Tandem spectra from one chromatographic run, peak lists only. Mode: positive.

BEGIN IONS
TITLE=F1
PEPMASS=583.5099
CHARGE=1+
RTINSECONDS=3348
527.4730 100
279.3184 72
565.6484 44
269.2516 12
491.5606 11
285.2975 10
471.4936 7
203.2330 7
525.5559 5
509.7397 5
297.3116 4
547.6225 4
261.2878 4
327.3868 4
277.2578 4
187.1635 4
271.2878 4
135.1591 3
END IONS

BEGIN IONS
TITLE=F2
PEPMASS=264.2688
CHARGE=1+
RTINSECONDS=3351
132.1472 100
133.1630 61
247.2363 18
82.0716 15
96.0895 5
149.1514 5
163.1971 5
135.0925 4
222.1900 4
150.9355 3
147.1806 3
229.2641 2
246.2005 2
109.1451 2
146.1670 2
136.1128 2
162.1526 2
137.1767 2
END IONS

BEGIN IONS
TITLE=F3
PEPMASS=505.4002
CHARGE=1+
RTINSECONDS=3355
487.4497 100
265.2512 79
266.2794 51
264.2719 31
281.1241 28
283.0389 22
417.1383 20
267.2535 11
497.4394 11
282.1306 11
488.4680 10
449.4253 7
299.1703 6
439.5226 6
351.2903 6
445.5060 5
415.1672 5
225.2138 5
END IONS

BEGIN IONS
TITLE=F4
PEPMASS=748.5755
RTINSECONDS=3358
183.9859 100
184.9756 23
364.2727 19
704.5308 14
705.5286 12
624.6301 10
185.9791 8
385.2655 8
730.6334 4
623.6344 3
606.5987 2
607.6320 2
386.2712 1
387.3503 1
266.2504 1
703.6205 1
END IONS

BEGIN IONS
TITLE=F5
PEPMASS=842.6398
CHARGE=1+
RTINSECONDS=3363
657.6961 100
784.7534 14
783.6483 11
701.6256 5
656.7510 5
184.0266 4
824.7190 3
782.6000 2
655.6965 2
744.8051 2
659.6339 1
688.5195 1
END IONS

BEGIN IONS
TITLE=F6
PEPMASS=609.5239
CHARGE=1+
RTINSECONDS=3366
279.2115 100
591.5278 88
305.2618 73
355.1376 37
517.6310 20
285.2614 19
287.2922 18
269.2537 17
551.5669 16
573.6649 13
592.6436 11
303.2806 10
535.5527 8
267.2233 8
271.2469 8
311.2593 8
203.1936 7
553.4625 7
END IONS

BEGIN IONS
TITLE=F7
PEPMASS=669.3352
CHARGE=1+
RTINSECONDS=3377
652.2719 100
295.3435 92
340.0544 33
277.3156 12
650.6234 5
294.7021 4
181.0820 2
649.6107 1
137.0836 1
179.2314 1
165.1273 1
END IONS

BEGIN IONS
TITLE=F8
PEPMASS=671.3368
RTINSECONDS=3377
654.3646 100
295.2612 62
653.7147 33
296.2493 30
297.2823 30
341.9946 20
339.9366 13
341.0645 11
277.2932 7
652.4606 4
279.3230 3
312.3906 2
298.1016 1
125.0833 1
425.3519 1
613.5917 1
569.5771 1
540.6541 1
END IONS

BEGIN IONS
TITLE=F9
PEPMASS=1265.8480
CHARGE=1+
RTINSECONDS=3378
959.1515 100
957.7958 77
1247.9867 62
1158.7874 24
845.7479 23
670.6736 21
794.8120 19
1067.7830 17
834.8237 16
746.7645 14
1223.6172 14
900.9744 13
290.8186 13
974.9874 12
614.4531 11
1154.0364 10
962.5984 9
769.7648 8
END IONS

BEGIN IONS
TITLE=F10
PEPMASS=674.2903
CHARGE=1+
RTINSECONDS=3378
311.2588 100
674.2914 88
364.2631 11
339.3264 11
266.2853 8
219.2090 7
230.0727 5
302.2018 5
507.4051 5
285.2430 5
160.1193 5
639.0262 4
142.8554 4
226.0070 4
335.3680 4
103.8642 4
112.8524 4
END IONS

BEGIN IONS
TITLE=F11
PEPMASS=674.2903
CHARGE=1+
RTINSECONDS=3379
364.3441 100
656.6830 27
311.2481 20
657.5715 17
390.3725 6
655.7183 6
392.4206 5
362.3745 4
336.3471 3
365.2592 2
281.2927 2
618.7094 2
639.0261 2
339.3535 1
279.3481 1
639.6581 1
311.8730 1
617.5515 1
END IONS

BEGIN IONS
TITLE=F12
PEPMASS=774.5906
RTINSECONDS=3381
183.9690 100
184.9647 24
730.5808 17
731.5881 14
650.7054 8
185.9790 6
390.2601 4
649.5977 3
632.6411 3
633.6017 3
479.9827 3
729.7288 2
385.3713 1
756.7758 1
509.3767 1
651.6645 1
412.3713 1
END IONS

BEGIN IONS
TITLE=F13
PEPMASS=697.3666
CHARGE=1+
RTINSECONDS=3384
599.7220 100
679.8510 23
577.6551 17
573.6353 15
572.6310 14
639.6697 12
680.6049 11
311.3669 8
679.1548 7
523.6948 7
571.7618 6
493.6735 5
186.0690 4
661.7244 4
466.5168 4
610.6149 4
283.2339 4
424.3456 4
END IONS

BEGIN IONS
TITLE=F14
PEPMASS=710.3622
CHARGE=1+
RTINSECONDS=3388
586.6505 100
585.6423 85
692.7905 18
184.1321 15
693.6249 13
691.6159 9
652.7517 9
530.6021 8
612.8087 8
667.5433 7
654.7520 6
385.4526 6
350.4033 6
650.7249 6
528.5496 5
653.7042 5
564.7449 5
563.6686 4
END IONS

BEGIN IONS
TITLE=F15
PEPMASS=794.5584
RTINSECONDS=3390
184.0739 100
264.2691 23
653.5493 22
185.0774 15
146.9822 10
611.5024 7
589.5208 5
186.0781 4
125.0001 4
95.0855 4
252.2692 3
109.1013 3
282.2798 2
265.2531 2
119.0857 2
121.1013 2
93.0698 2
105.0699 2
END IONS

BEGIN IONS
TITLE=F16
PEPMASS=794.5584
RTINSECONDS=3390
653.6212 100
735.5527 29
184.0235 22
652.6791 20
614.6823 11
264.2507 7
611.6076 6
651.6839 4
632.6954 3
184.9979 3
616.8297 1
END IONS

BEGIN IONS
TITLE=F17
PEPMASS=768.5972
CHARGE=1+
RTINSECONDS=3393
627.6709 100
184.0667 62
709.5812 20
585.6287 5
185.0788 2
628.6046 1
END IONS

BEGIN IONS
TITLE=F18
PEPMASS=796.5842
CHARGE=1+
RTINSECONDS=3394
655.6310 100
183.9972 67
654.6590 39
736.5653 34
615.7181 19
737.5595 15
653.6791 10
264.2166 10
612.5905 7
265.2277 6
633.7405 6
616.7198 5
735.6744 5
614.7719 4
613.6187 3
617.7029 3
184.9491 3
634.8196 1
END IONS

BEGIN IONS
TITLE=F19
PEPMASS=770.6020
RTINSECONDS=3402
184.0085 100
184.9893 23
710.6660 11
711.6794 10
185.9892 7
629.6428 5
586.6508 3
727.5645 2
587.6871 2
709.5095 1
END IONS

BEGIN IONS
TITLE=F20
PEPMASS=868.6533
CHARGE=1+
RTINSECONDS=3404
683.7042 100
810.7151 49
808.6555 13
809.6327 11
850.9017 7
685.7253 5
184.0701 4
770.8161 4
478.4463 3
464.4321 3
781.7313 3
727.7466 3
682.8793 3
490.5372 3
783.6636 3
661.7672 2
851.6359 2
684.9003 2
END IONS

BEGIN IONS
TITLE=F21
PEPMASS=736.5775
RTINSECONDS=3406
184.0738 100
185.0773 26
186.0780 10
736.5774 3
125.0000 2
END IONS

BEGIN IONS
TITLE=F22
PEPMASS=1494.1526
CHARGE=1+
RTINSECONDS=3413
760.6713 100
734.6665 93
774.6913 14
748.7228 13
1435.1566 6
943.7523 5
917.7128 5
761.5873 2
819.8071 1
735.7325 1
845.7598 1
END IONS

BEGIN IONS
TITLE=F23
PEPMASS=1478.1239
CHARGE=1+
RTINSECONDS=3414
718.6158 100
760.6390 65
744.6315 19
774.6418 15
732.6303 13
734.6359 10
943.6725 9
1419.1296 6
901.7301 3
719.3309 2
748.7321 2
761.7787 2
917.7908 2
716.6619 1
762.6891 1
803.6782 1
758.6962 1
END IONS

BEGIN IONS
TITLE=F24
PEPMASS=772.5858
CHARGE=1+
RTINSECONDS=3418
184.0650 100
631.6797 13
729.6060 12
630.6979 9
629.7031 5
713.5807 5
628.7926 2
185.0267 1
649.6896 1
504.5444 1
END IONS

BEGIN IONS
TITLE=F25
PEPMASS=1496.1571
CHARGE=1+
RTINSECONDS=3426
761.6936 100
735.6729 89
760.7131 63
734.6890 59
762.6688 50
736.6624 44
749.6967 14
775.6951 13
748.7198 11
1437.1744 10
774.7047 8
776.7842 7
750.7325 7
944.7524 6
918.7605 5
945.8075 4
919.7008 4
917.7340 3
END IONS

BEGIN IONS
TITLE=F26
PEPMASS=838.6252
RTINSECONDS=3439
183.9954 100
653.5660 25
184.9587 21
756.7135 12
261.9603 10
791.6286 8
779.7264 8
186.0166 6
761.6523 3
820.7840 2
778.8847 2
574.4764 1
803.8137 1
554.5139 1
707.6622 1
556.3160 1
715.5240 1
END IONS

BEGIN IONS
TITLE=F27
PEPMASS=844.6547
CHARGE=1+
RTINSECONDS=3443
786.6722 100
659.6410 88
785.5781 73
703.6210 58
183.9741 34
826.6837 20
784.6600 19
504.4257 8
661.5912 7
827.6786 6
588.3925 6
478.3444 5
658.7552 5
185.0822 4
721.5521 3
578.4149 3
690.6668 3
835.7422 3
END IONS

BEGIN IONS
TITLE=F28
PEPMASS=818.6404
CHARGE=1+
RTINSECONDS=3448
760.7224 100
184.0233 79
633.7175 68
759.6232 46
677.7527 33
775.7171 13
504.2874 8
758.7475 6
552.5218 5
676.8795 5
635.7070 3
800.8569 3
634.9711 2
720.7498 2
782.8127 2
506.4105 2
810.3085 2
632.6260 2
END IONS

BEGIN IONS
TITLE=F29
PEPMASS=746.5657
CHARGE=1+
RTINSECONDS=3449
605.6750 100
184.0452 50
604.7100 17
603.6608 9
184.9557 2
577.6719 2
END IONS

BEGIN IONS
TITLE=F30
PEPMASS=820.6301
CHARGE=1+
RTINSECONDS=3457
679.6329 100
184.0133 45
761.5508 12
637.6486 3
762.6618 1
508.4839 1
635.6906 1
END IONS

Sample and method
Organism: Homo sapiens
Mass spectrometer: LTQ Orbitrap Velos
Study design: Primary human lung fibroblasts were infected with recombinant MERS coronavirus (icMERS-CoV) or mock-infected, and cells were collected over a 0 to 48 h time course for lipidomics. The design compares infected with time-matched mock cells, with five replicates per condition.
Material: primary lung fibroblasts
Method: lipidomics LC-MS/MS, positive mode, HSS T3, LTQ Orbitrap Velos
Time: 12 h
Treatment: mock infection (no virus)
Data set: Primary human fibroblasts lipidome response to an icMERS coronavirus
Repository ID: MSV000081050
